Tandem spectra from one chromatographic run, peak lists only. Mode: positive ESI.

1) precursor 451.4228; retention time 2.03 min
**s [above 25% of base peak]** 434.1572
**m [5-25%]** 100.1144,335.2946,352.3213,451.4250
**w [below 5%]** 147.1152,159.1204,190.1715,244.9981,245.9927,321.0367,322.0371,377.0919,378.0986,432.7830,433.1491,434.1014

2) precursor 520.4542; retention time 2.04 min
**s [above 25% of base peak]** 447.1922,503.2550,520.4562
**m [5-25%]** 100.1126,313.1191
**w [below 5%]** 83.0494,133.0642,171.1166,175.0166,184.0727,227.0446,239.1494,257.0556,283.1102,369.1811,391.1378,421.3493,502.3188

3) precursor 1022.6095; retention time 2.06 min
**s [above 25% of base peak]** 492.3448
**m [5-25%]** 433.1537,534.2739,1022.6125

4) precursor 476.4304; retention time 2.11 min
**s [above 25% of base peak]** 476.4292
**m [5-25%]** 100.1125,295.1953,296.1999
**w [below 5%]** 55.0576,83.0869,195.1163,355.2128,355.2491,356.2196,356.2528,377.3218,393.2336,416.2574,416.2810,441.3692,459.2884,459.3094

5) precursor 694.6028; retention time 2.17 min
**s [above 25% of base peak]** 574.4215,579.5374,634.4304,694.6002
**m [5-25%]** 100.1118,184.0736,377.1990,407.2627,573.4128,577.4778,633.4176,634.4750,636.4265
**w [below 5%]** 253.2534,279.2272,378.2032,634.3878,652.4478

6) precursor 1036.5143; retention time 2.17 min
**s [above 25% of base peak]** 531.2734,548.3008,1036.5062
**m [5-25%]** 397.2057,547.2696
**w [below 5%]** 119.0851,133.0644,263.1280,411.1751,489.2204,531.3478,532.2814,546.3711,550.3230

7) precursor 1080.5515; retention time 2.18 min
**s [above 25% of base peak]** 531.2756,532.2791,533.2804,549.3059
**m [5-25%]** 119.0856,548.2990,548.3553,550.3057,591.3322,824.5651
**w [below 5%]** 398.1967,398.2118,411.1816,546.3570,547.3506,549.3630,590.3516,592.3495

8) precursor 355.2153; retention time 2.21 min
**s [above 25% of base peak]** 295.1942
**m [5-25%]** 355.2131
**w [below 5%]** 294.2577,313.2052

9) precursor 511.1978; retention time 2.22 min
**s [above 25% of base peak]** 455.1346,511.2005
**m [5-25%]** 184.0725,185.0773,493.3460
**w [below 5%]** 104.1046,124.9998,251.1974,252.2051,295.1820,426.1459,451.3272

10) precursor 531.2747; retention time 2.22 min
**s [above 25% of base peak]** 119.0858,531.2723
**m [5-25%]** 133.0646,397.2006,411.1769,472.3045
**w [below 5%]** 135.0820,235.1461,237.1669,243.1005,263.1239,277.1055,279.1234,307.1160,341.3053,342.3031,428.2769,471.2959

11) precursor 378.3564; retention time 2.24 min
**s [above 25% of base peak]** 279.0929,378.3556
**m [5-25%]** 100.1128,196.1270,201.0449,279.1860,295.1966,296.1967
**w [below 5%]** 151.0899,151.0953,173.0502,256.9676,279.2258,295.1686,297.0132,319.1900,337.2258,343.1781

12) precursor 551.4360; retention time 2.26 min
**s [above 25% of base peak]** 295.1949,534.2851,551.4324
**m [5-25%]** 119.0861
**w [below 5%]** 59.0614,120.0886,133.0689,134.0703,184.0735,237.1615,238.1702,279.1272,309.1411,310.1364,413.1850,478.1782,491.3016,533.3088

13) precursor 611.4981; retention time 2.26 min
**s [above 25% of base peak]** 295.1942,524.3682,551.4326
**m [5-25%]** 184.0751,558.4552,576.4568,594.4871,611.5003
**w [below 5%]** 104.1079,277.2139,278.2206,279.2352,280.2347,313.2120,355.2236,506.3592,551.5818,576.4816

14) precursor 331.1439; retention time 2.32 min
**s [above 25% of base peak]** 220.1259,235.1481,331.1457
**m [5-25%]** 91.0552,92.0583,98.9842,145.1031,149.0249,150.0269,205.0981,206.0889,225.0655,236.1208,251.1402,252.9906,281.1140,313.1369,314.1544

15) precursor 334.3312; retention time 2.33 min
**s [above 25% of base peak]** 133.0632,334.3321
**m [5-25%]** 100.1122,105.0642,299.2170,299.2506
**w [below 5%]** 88.1166,235.1602,251.1405,317.2778

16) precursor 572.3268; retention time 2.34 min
**s [above 25% of base peak]** 487.2859,513.2969,546.3488,554.3349
**m [5-25%]** 104.1025,104.1151,119.0831,146.9758,456.1452,485.2311,487.2683,506.2856,513.3237,527.3282
**w [below 5%]** 59.0706,88.0749,88.1143,100.1140

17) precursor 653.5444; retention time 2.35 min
**s [above 25% of base peak]** 653.5450
**m [5-25%]** 59.0633
**w [below 5%]** 123.0904,185.0806,371.2251,524.3641,525.3597,525.3823,580.2227,593.5103,636.2821,636.3057

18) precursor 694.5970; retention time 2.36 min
**s [above 25% of base peak]** 694.5972
**m [5-25%]** 100.1127,579.5365,634.4443
**w [below 5%]** 83.0871,184.0713,279.2298,315.2560,553.3322,577.4857,595.4869,595.5059,636.4251

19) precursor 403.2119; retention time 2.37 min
**s [above 25% of base peak]** 321.2077,403.2150
**m [5-25%]** 343.1965
**w [below 5%]** 129.0182,138.9987,185.0690,185.0826,259.1537,269.1355,273.1048,329.1337,329.1579

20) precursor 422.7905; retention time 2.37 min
**s [above 25% of base peak]** 184.0752,321.2107,323.2275,422.7922
**m [5-25%]** 112.9908,118.9215,124.9997,136.9327,162.9464,192.9545,222.0199,240.0979,280.7888,296.0610,322.2168,381.2312
**w [below 5%]** 86.0993,104.1084

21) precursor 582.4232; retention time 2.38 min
**s [above 25% of base peak]** 524.3715
**m [5-25%]** 184.0732,506.3608,582.4248
**w [below 5%]** 104.1074

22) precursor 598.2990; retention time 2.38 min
**s [above 25% of base peak]** 598.2968
**w [below 5%]** 104.1089,162.9460,233.1875,459.2350,506.2896,506.2987,524.3617,524.3929,525.3626,562.3085,562.3192,562.3456,562.4846,580.2891,580.4676,580.5000,581.2358

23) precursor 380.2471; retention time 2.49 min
**s [above 25% of base peak]** 321.2114
**m [5-25%]** 195.1231,264.2666,279.0954,281.1037,339.1786,380.2440
**w [below 5%]** 84.0844,100.1105,124.9971,170.9947,199.0303,251.0561,281.1629,281.2043,297.1589,297.1759,322.2137

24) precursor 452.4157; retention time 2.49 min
**s [above 25% of base peak]** 239.1496,435.3694
**m [5-25%]** 89.0609,133.0864,177.1118
**w [below 5%]** 151.0971,195.1234,221.1366

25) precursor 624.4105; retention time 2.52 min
**s [above 25% of base peak]** 624.4111
**m [5-25%]** 59.0629,524.3833,525.3683,562.3212
**w [below 5%]** 100.1101,104.1090,184.0812,459.2168,506.3039,507.3843,524.3513,525.4039,526.2842,607.4669

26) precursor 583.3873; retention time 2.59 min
**s [above 25% of base peak]** 219.1745,583.3809
**w [below 5%]** 163.1110,203.1454,339.0277,393.1016,394.0885,395.0988,471.1360,510.2964,527.1758,527.1901,566.3405,581.5276

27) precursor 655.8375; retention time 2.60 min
**s [above 25% of base peak]** 582.2463,638.3085
**m [5-25%]** 526.1837,581.2438,583.2497,637.3058,639.3115
**w [below 5%]** 337.0244,338.0276,393.0869,394.0919,469.1172,470.1201,525.1797,584.2528,640.3127

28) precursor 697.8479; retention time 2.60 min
**s [above 25% of base peak]** 637.3016,638.3054,659.2866
**m [5-25%]** 525.1808,581.2404,582.2503,697.8493
**w [below 5%]** 100.1126,337.0250,393.0852,469.1141,635.2626,639.3108,660.2979

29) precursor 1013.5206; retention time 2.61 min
**s [above 25% of base peak]** 637.3038,736.4095,1013.5187
**m [5-25%]** 581.2393,654.3316
**w [below 5%]** 100.1128,525.1774,638.3129,737.4112,974.9291

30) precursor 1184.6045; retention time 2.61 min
**s [above 25% of base peak]** 531.2733,1184.6000
**m [5-25%]** 397.2002,548.3000,637.3025
**w [below 5%]** 119.0855,263.1292,307.1190,411.1785,654.3337

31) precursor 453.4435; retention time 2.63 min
**s [above 25% of base peak]** 100.1134,239.1457,349.2017,400.3280,436.3722,453.4385
**m [5-25%]** 89.0625,133.0847,177.1124,178.1127,240.1516,240.1631,333.2533,336.3342,337.3069,354.3367,393.2763
**w [below 5%]** 286.2783

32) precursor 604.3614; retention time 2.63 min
**s [above 25% of base peak]** 531.2690,604.3582
**m [5-25%]** 74.0984,548.2896
**w [below 5%]** 119.0840,119.0956,133.0632,397.1920,440.1708,531.2956,587.3544

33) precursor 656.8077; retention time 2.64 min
**s [above 25% of base peak]** 583.2495,637.3042,639.3113
**m [5-25%]** 525.1815,527.1846,581.2425,582.2457,640.3128,654.3325,656.8074
**w [below 5%]** 337.0241,338.0247,393.0869,395.0938,526.1831,584.2523,638.3055,648.2951

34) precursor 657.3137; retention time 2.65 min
**s [above 25% of base peak]** 584.2514,640.3130
**m [5-25%]** 528.1873,581.2433,582.2437,583.2455,637.3041,638.3069,639.3090
**w [below 5%]** 395.0915,525.1796,526.1825,527.1854,648.7933,654.3292,655.3350

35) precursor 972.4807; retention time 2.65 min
**s [above 25% of base peak]** 637.3036,654.3306
**m [5-25%]** 581.2416,972.4797
**w [below 5%]** 525.1779,638.3076,655.3352

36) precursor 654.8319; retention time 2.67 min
**s [above 25% of base peak]** 581.2445,637.3065,638.3106
**m [5-25%]** 525.1818,582.2476
**w [below 5%]** 337.0247,393.0858,469.1196,526.1848,654.8351

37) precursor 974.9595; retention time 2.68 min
**s [above 25% of base peak]** 637.3053,659.2903,974.9588
**m [5-25%]** 581.2409,638.3000,654.3189,966.4471
**w [below 5%]** 526.1737,581.2075,584.2603,637.3481,638.3342,655.3668,656.3337,914.6288

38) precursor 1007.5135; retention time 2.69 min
**s [above 25% of base peak]** 369.2990,370.2990,371.3009,637.3151,947.4025,947.5186
**m [5-25%]** 654.3350,655.3243,724.3732,724.4080,724.4252,724.4406,737.2504,738.4216,903.4235,946.4839,947.4633,947.5849

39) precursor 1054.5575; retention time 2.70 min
**s [above 25% of base peak]** 736.4146,1054.5686
**m [5-25%]** 418.3069,524.3748,992.4612
**w [below 5%]** 100.1132,507.2567,630.3910,659.2855,660.3026,682.3624,737.4069,742.2908,994.2739,994.4875,1002.4886,1024.5436

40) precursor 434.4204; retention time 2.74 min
**s [above 25% of base peak]** 88.0769,88.1133,100.1124,378.0919,417.2217
**m [5-25%]** 181.0831,185.0819,241.1427,315.2218,322.0339,335.1765,335.2097,351.1996,377.0917,399.2791,399.3293,416.3621,417.2830

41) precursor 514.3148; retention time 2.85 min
**s [above 25% of base peak]** 514.3171
**m [5-25%]** 100.1124,119.0844,415.2128
**w [below 5%]** 55.0577,83.0880,135.0792,281.1366,469.2920,512.6741

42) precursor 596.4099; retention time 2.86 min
**s [above 25% of base peak]** 403.3553,561.4810,596.4153
**m [5-25%]** 100.1131,137.0596,525.4625,538.3811,543.3661,543.4724,560.4715,578.4898,579.4912
**w [below 5%]** 279.2392,427.3563,468.3556,511.3061,579.3942,579.5505

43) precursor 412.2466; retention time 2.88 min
**s [above 25% of base peak]** 100.1127,412.2474
**m [5-25%]** 83.0871
**w [below 5%]** 55.0571,88.1086,133.0628,208.1704,325.2874

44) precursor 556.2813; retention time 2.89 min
**s [above 25% of base peak]** 539.2548
**m [5-25%]** 159.0794,231.0791,483.1946,556.2794
**w [below 5%]** 107.0505,117.0701,131.0843,133.0642,175.0155,253.1228,287.1443,357.0674,373.0988

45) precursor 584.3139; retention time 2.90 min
**s [above 25% of base peak]** 159.0820,539.2560,584.3137
**m [5-25%]** 175.0181,231.0775,483.1954
**w [below 5%]** 100.1119,107.0497,131.0853,133.0650,171.1192,253.1113,351.2053,461.9180,480.1400,483.1750,549.4555,567.4427

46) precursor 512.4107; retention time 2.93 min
**s [above 25% of base peak]** 327.2029,512.4174
**m [5-25%]** 133.0851,177.1108,495.3961
**w [below 5%]** 89.0593,100.1106,133.0645,142.9391,223.1727,239.1452,247.0517,299.2553,333.1938,467.2949,477.3706,495.3468,495.4068

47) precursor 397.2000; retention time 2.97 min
**s [above 25% of base peak]** 119.0847,263.1256,397.1974
**m [5-25%]** 91.0563,95.0493,100.1141,135.0783,157.0997
**w [below 5%]** 69.0299,107.0848,111.0512,129.0499

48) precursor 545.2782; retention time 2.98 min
**s [above 25% of base peak]** 229.0023,435.1697,545.2791
**m [5-25%]** 183.0417,379.1079
**w [below 5%]** 144.9468,165.0291,361.1005

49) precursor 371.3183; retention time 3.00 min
**s [above 25% of base peak]** 59.0626,88.0774,88.1126,89.1156,100.1151,129.0527,133.0698,353.2792,355.0680
**m [5-25%]** 81.0732,101.1176,147.0659,157.0935,268.2549,311.1633,354.3876

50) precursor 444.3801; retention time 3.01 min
**s [above 25% of base peak]** 59.0631,444.3824
**m [5-25%]** 399.2559,427.3025
**w [below 5%]** 100.1142,199.0737,223.2054,299.1579,315.1889,324.2314,363.3659,384.1258,384.2489,399.2427,403.1989,409.3694,409.3937,427.2382

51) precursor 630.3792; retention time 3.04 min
**s [above 25% of base peak]** 531.2752,630.3796
**m [5-25%]** 100.1133,119.0858,397.2021
**w [below 5%]** 83.0872,133.0648,235.1480,243.1016,261.1116,263.1259,307.1181,411.1810

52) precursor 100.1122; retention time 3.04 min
**s [above 25% of base peak]** 55.0578,83.0877,100.1142
**w [below 5%]** 53.0422

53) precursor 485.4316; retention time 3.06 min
**s [above 25% of base peak]** 100.1127,324.2305,485.4359
**m [5-25%]** 323.2303,384.2409,397.2003
**w [below 5%]** 83.0879,88.1089,101.1059,310.2117,324.2594,383.2368,384.2606,425.2739,425.2973,425.3264,444.3015,468.3982

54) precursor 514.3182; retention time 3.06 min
**s [above 25% of base peak]** 514.3176
**m [5-25%]** 100.1142,119.0852,415.2086
**w [below 5%]** 83.0899,133.0639,135.0787,281.1422,403.0358,512.6629

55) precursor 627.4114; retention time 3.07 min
**s [above 25% of base peak]** 219.1741,434.3677,610.4061,627.4039
**m [5-25%]** 59.0629,167.0665,168.0708,203.1407,433.3646,505.1769,567.1966,567.3443,567.3630
**w [below 5%]** 97.0731,100.1135,119.0849,409.2336

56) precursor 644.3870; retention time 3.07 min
**s [above 25% of base peak]** 644.3920
**m [5-25%]** 133.0861,435.1739,459.2805,545.1212,545.2881
**w [below 5%]** 89.0581,100.1135,119.0819,119.0926,133.0777,177.1035,229.0042,240.0761,411.2032,480.2354,545.3051,584.1550

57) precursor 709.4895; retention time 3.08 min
**s [above 25% of base peak]** 709.4857
**m [5-25%]** 100.1148,323.2179,323.2328,324.2268,365.3263,607.5035,608.4787,608.5062
**w [below 5%]** 184.0755,365.2610,425.3104,649.4568,673.5338

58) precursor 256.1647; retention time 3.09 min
**s [above 25% of base peak]** 105.0333,127.0890,154.9782,163.0739,214.1018,214.1513,239.1346
**m [5-25%]** 59.0507,84.0777,85.0403,100.1152,101.1106,113.9526,155.0829,196.0054,221.1569,239.1721
**w [below 5%]** 113.0333

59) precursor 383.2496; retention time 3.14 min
**s [above 25% of base peak]** 323.2262,383.2533
**w [below 5%]** 322.2029,324.2319,341.2353

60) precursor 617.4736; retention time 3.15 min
**s [above 25% of base peak]** 617.4722
**m [5-25%]** 337.2341
**w [below 5%]** 119.0841,184.0721,281.2521,319.2210,339.2585,459.2522,497.1381,540.2960,557.3558,558.1779,582.5225

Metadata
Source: Homo sapiens
Treatment: peak exercise
Method: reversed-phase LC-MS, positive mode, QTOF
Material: plasma
Clinical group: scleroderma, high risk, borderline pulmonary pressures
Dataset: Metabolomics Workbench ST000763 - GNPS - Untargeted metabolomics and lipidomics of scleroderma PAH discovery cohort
